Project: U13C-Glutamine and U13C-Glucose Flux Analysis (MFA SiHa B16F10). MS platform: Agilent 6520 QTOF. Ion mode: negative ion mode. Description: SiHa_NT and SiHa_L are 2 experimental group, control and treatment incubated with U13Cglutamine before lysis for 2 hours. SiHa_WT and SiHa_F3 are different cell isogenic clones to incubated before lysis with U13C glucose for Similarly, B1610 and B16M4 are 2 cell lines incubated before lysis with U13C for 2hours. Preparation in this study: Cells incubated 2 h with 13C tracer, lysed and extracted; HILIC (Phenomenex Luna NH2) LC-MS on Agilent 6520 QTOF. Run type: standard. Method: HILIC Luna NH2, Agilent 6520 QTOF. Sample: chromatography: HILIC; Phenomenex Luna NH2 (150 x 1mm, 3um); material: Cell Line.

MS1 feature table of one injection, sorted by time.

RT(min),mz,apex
27.18,600.327,8.7e2
27.18,610.345,8.6e2
27.18,821.415,8.4e2
27.20,199.171,2.0e3
27.20,701.382,1.5e3
27.20,257.927,1.2e3
27.20,420.242,1.1e3
27.20,505.287,9.6e2
27.20,637.361,9.3e2
27.20,661.364,8.6e2
27.21,390.253,2.0e3
27.21,491.303,1.4e3
27.21,380.974,1.3e3
27.21,427.002,1.3e3
27.21,700.389,1.1e3
27.21,327.030,1.0e3
27.21,407.259,9.4e2
27.21,280.981,9.0e2
27.21,408.990,8.9e2
27.21,494.300,8.8e2
27.23,192.070,1.8e3
27.23,195.030,1.4e3
27.23,793.404,1.0e3
27.23,564.333,9.3e2
27.23,504.308,7.6e2
27.25,581.363,1.9e3
27.25,434.291,1.7e3
27.25,435.279,1.5e3
27.25,519.322,1.4e3
27.25,463.284,1.2e3
27.25,608.369,1.0e3
27.25,350.106,1.0e3
27.25,717.382,9.1e2
27.25,523.296,8.7e2
27.25,809.417,7.7e2
27.26,349.023,1.8e3
27.26,448.270,1.6e3
27.26,406.245,1.6e3
27.26,418.250,1.6e3
27.26,474.296,9.1e2
27.26,691.976,8.6e2
27.26,660.368,8.3e2
27.26,626.354,7.9e2
27.28,591.336,1.5e3
27.28,217.102,1.2e3
27.28,491.299,1.2e3
27.28,457.293,1.1e3
27.28,791.415,1.1e3
27.28,277.122,9.9e2
27.28,210.932,8.9e2
27.28,120.034,8.8e2
27.28,269.213,8.1e2
27.28,997.010,7.7e2
27.30,404.232,1.5e3
27.30,291.097,1.3e3
27.30,669.374,8.8e2
27.30,801.426,8.1e2
27.31,271.226,1.7e3
27.31,430.973,1.4e3
27.31,239.062,1.3e3
27.31,440.871,9.5e2
27.31,619.347,8.9e2
27.31,551.346,8.3e2
27.31,651.361,7.6e2
27.33,494.970,1.5e3
27.33,239.059,8.3e2
27.33,709.358,7.6e2
27.35,177.040,1.9e3
27.35,518.093,1.4e3
27.35,176.926,1.2e3
27.35,623.366,1.1e3
27.35,490.295,9.3e2
27.35,544.964,8.5e2
27.35,597.361,8.0e2
27.36,304.169,1.6e3
27.36,406.238,1.6e3
27.36,295.157,1.1e3
27.36,592.335,8.9e2
27.36,575.288,8.4e2
27.36,393.155,7.6e2
27.38,235.113,1.6e3
27.38,157.121,1.4e3
27.38,538.323,7.6e2
27.40,483.305,1.0e3
27.40,595.062,9.7e2
27.40,555.206,9.4e2
27.40,334.142,9.3e2
27.40,339.174,9.2e2
27.41,462.280,1.3e3
27.41,465.284,1.2e3
27.41,418.246,1.2e3
27.41,497.283,9.6e2
27.41,499.301,8.4e2
27.41,659.350,8.0e2
27.43,448.264,1.6e3
27.43,445.286,1.3e3
27.43,306.149,7.8e2
27.45,304.171,1.6e3
27.45,193.057,1.6e3
27.45,349.081,9.3e2
27.45,582.361,8.0e2
27.46,463.280,1.7e3
27.46,450.285,1.1e3
27.46,278.152,8.8e2
27.48,177.040,1.6e3
27.48,138.937,1.3e3
27.48,196.995,1.2e3
27.48,749.303,1.2e3
27.48,397.863,1.1e3
27.48,350.111,8.2e2
27.48,277.121,8.1e2
27.48,546.119,7.7e2
27.50,407.263,1.2e3
27.51,297.154,1.2e3
27.51,451.278,7.8e2
27.53,607.378,1.6e3
27.53,489.292,1.2e3
27.53,259.921,9.3e2
27.53,228.206,7.9e2
27.55,521.108,2.0e3
27.55,233.045,1.3e3
27.55,749.292,1.2e3
27.55,468.156,1.1e3
27.55,527.327,9.1e2
27.56,347.101,1.4e3
27.56,414.875,1.2e3
27.58,236.173,1.0e3
27.58,497.291,7.7e2
27.60,186.973,1.7e3
27.60,347.093,1.5e3
27.60,546.112,1.2e3
27.60,349.086,8.7e2
27.60,493.307,8.5e2
27.60,659.361,8.1e2
27.61,463.275,1.3e3
27.63,522.115,8.6e2
27.65,522.107,1.1e3
27.65,272.104,8.0e2
27.65,1030.009,7.9e2
27.66,233.049,1.1e3
27.66,450.288,1.0e3
27.66,363.207,8.3e2
27.68,291.098,1.1e3
27.68,223.029,1.0e3
27.68,591.332,8.3e2
27.68,442.868,7.8e2
27.70,318.149,1.5e3
27.70,493.313,8.4e2
27.71,489.299,1.0e3
27.71,460.296,7.9e2
27.75,459.304,1.4e3
27.76,469.159,1.1e3
27.76,343.087,7.6e2
27.78,311.114,1.9e3
27.78,293.174,1.1e3
27.78,350.108,8.8e2
27.81,603.066,1.4e3
27.81,263.104,1.2e3
27.81,476.292,9.6e2
27.81,377.189,9.3e2
27.83,463.279,9.7e2
27.83,476.302,9.0e2
27.83,277.123,8.1e2
27.83,514.950,7.8e2
27.85,155.060,1.2e3
27.85,325.021,1.1e3
27.85,235.110,9.8e2
27.85,604.067,8.9e2
27.85,61.989,8.8e2
27.85,287.913,8.3e2
27.85,259.922,7.9e2
27.86,371.868,1.3e3
27.86,473.844,9.7e2
27.86,217.101,9.2e2
27.86,569.096,8.9e2
27.86,474.285,7.9e2
27.88,285.046,1.6e3
27.88,457.285,1.1e3
27.88,330.990,1.1e3
27.88,236.177,8.2e2
27.88,487.284,7.6e2
27.88,673.364,7.6e2
27.90,490.798,9.9e2
27.91,418.249,1.0e3
27.93,210.930,1.6e3
27.93,433.141,1.1e3
27.93,393.288,8.7e2
27.93,418.244,8.5e2
27.95,177.040,1.5e3
27.95,257.923,9.1e2
27.95,419.087,8.9e2
27.95,202.056,7.9e2
27.96,366.886,1.1e3
27.96,196.990,8.4e2
27.98,150.934,1.4e3
27.98,591.334,7.6e2
28.00,176.895,1.2e3
28.01,413.827,9.1e2
28.01,434.967,7.8e2
28.01,345.009,7.8e2
28.03,673.363,9.0e2
28.03,232.062,7.6e2
28.05,196.904,1.9e3
28.05,519.324,8.6e2
28.05,643.357,8.4e2
28.06,312.985,1.4e3
28.06,372.866,1.2e3
28.06,176.926,9.8e2
28.06,483.298,7.9e2
28.06,286.098,7.7e2
28.08,440.118,9.5e2
28.08,356.994,9.1e2
28.10,364.889,1.8e3
28.10,264.007,1.8e3
28.10,433.136,1.5e3
28.10,490.801,1.4e3
28.10,440.876,8.4e2
28.10,437.971,7.8e2
28.13,205.160,1.5e3
28.13,233.046,1.3e3
28.13,209.070,7.7e2
28.15,291.102,8.5e2
28.16,287.909,1.1e3
28.16,638.214,8.6e2
28.16,168.962,7.8e2
28.18,447.271,1.4e3
28.18,263.103,1.0e3
28.18,277.123,8.2e2
28.18,318.890,8.2e2
28.20,214.914,1.6e3
28.21,173.076,1.5e3
28.21,325.025,1.2e3
28.21,235.112,1.2e3
28.23,143.107,1.2e3
28.23,380.973,8.8e2
28.23,431.834,8.0e2
28.25,481.174,1.9e3
28.25,265.004,1.2e3
28.25,594.776,1.2e3
28.25,291.097,8.6e2
28.25,691.974,8.1e2
28.26,514.947,1.1e3
28.26,713.187,9.9e2
28.26,134.973,8.0e2
28.26,406.240,7.9e2
28.28,193.056,1.8e3
28.30,466.128,1.0e3
28.30,350.108,7.7e2
28.31,312.901,1.1e3
28.31,404.231,1.0e3
28.31,413.823,1.0e3
28.31,602.242,7.6e2
28.33,150.932,1.2e3
28.35,247.046,1.5e3
28.35,287.912,1.2e3
28.35,418.240,8.8e2
28.36,539.144,1.3e3
28.36,353.854,1.1e3
28.36,540.143,8.0e2
28.36,116.929,7.8e2
28.36,318.890,7.7e2
28.36,519.329,7.7e2
28.36,350.113,7.6e2
28.38,195.037,1.8e3
28.40,202.053,8.0e2
28.40,661.196,7.9e2
28.41,192.069,1.7e3
28.41,196.905,1.5e3
28.41,304.168,9.6e2
28.41,445.247,8.7e2
28.41,463.280,7.8e2
28.43,463.274,1.0e3
28.43,489.299,1.0e3
28.43,407.161,9.8e2
28.43,286.102,8.6e2
28.45,265.000,1.2e3
28.45,737.177,9.4e2
28.45,458.829,9.3e2
28.45,440.872,8.5e2
28.46,293.176,1.3e3
28.46,339.897,8.1e2
28.46,469.274,7.9e2
28.48,173.076,1.0e3
28.48,176.929,1.0e3
28.48,469.209,8.9e2
28.48,195.907,8.3e2
28.48,334.141,7.9e2
28.50,533.811,9.8e2
28.50,209.068,9.6e2
28.50,411.238,7.8e2
28.51,554.196,9.8e2
28.51,518.848,9.7e2
28.51,263.106,9.0e2
28.53,318.145,1.2e3
28.53,541.163,9.7e2
28.53,494.960,9.4e2
28.53,217.099,7.7e2
28.55,199.169,1.1e3
28.55,719.176,9.9e2
28.56,199.172,1.0e3
28.56,404.236,9.9e2
28.56,265.293,9.4e2
28.56,434.972,9.0e2
28.56,313.256,8.8e2
28.58,447.267,1.3e3
28.58,150.936,1.2e3
28.58,353.857,1.0e3
28.58,463.143,8.1e2
28.60,411.244,8.5e2
28.63,195.034,1.4e3
28.63,334.146,1.3e3
28.63,475.299,9.9e2
28.63,277.120,9.0e2
28.63,404.230,8.5e2
28.63,440.875,8.4e2
28.63,455.837,8.2e2
28.63,406.239,8.0e2
28.65,407.156,9.2e2
28.65,291.098,9.1e2
28.66,465.147,1.7e3
28.66,285.047,1.6e3
28.66,369.241,1.4e3
28.66,268.154,1.2e3
28.66,291.102,9.9e2
28.68,416.267,1.4e3
28.68,415.248,1.0e3
28.68,518.095,8.1e2
28.70,410.245,1.5e3
28.70,552.821,1.1e3
28.70,279.163,1.1e3
28.70,354.856,1.1e3
28.70,459.307,9.1e2
28.71,457.831,1.2e3
28.71,469.251,9.4e2
28.71,416.870,8.3e2
28.73,430.834,1.7e3
28.73,639.209,1.3e3
28.73,356.995,1.1e3
28.73,413.826,9.9e2
28.73,533.812,9.6e2
28.73,236.175,8.8e2
28.73,257.926,8.3e2
28.73,763.176,7.7e2
28.75,662.220,1.1e3
28.75,228.203,8.6e2
28.75,368.247,8.3e2
28.75,967.999,7.8e2
28.76,285.046,1.7e3
28.76,445.221,9.7e2
28.76,440.870,8.5e2
28.76,443.139,8.4e2
28.78,459.300,1.1e3
28.78,297.152,8.7e2
28.78,437.971,8.6e2
28.78,463.285,8.2e2
28.78,442.140,8.1e2
28.80,415.872,9.3e2
28.80,489.296,8.0e2
28.83,274.881,1.9e3
28.83,279.162,1.2e3
28.83,552.817,1.2e3
28.83,612.784,8.5e2
28.85,318.149,1.3e3
28.88,264.008,1.6e3
28.88,719.212,1.1e3
28.88,366.886,8.1e2
28.91,265.004,1.4e3
28.91,407.263,1.2e3
28.91,410.242,9.7e2
28.93,432.259,1.1e3
28.95,358.881,8.2e2
28.96,194.904,2.0e3
28.96,477.835,8.3e2
29.00,660.200,1.8e3
29.00,265.001,1.1e3
29.01,287.912,1.0e3
29.03,440.114,1.0e3
29.05,407.259,9.7e2
29.05,259.919,9.4e2
29.05,519.104,9.3e2
29.05,457.282,8.0e2
29.08,661.200,1.0e3
29.08,612.787,9.2e2
29.08,311.905,8.7e2
29.10,177.042,1.8e3
29.11,274.880,1.7e3
29.11,208.072,1.6e3
29.11,330.989,1.1e3
29.11,152.930,9.9e2
29.11,455.833,9.5e2
29.11,265.292,9.1e2
29.11,473.282,9.0e2
29.11,272.882,8.1e2
29.11,277.125,7.7e2
29.13,241.217,1.7e3
29.13,325.030,1.2e3
29.13,199.169,1.1e3
29.13,312.902,9.3e2
29.13,209.065,8.8e2
29.15,354.853,1.0e3
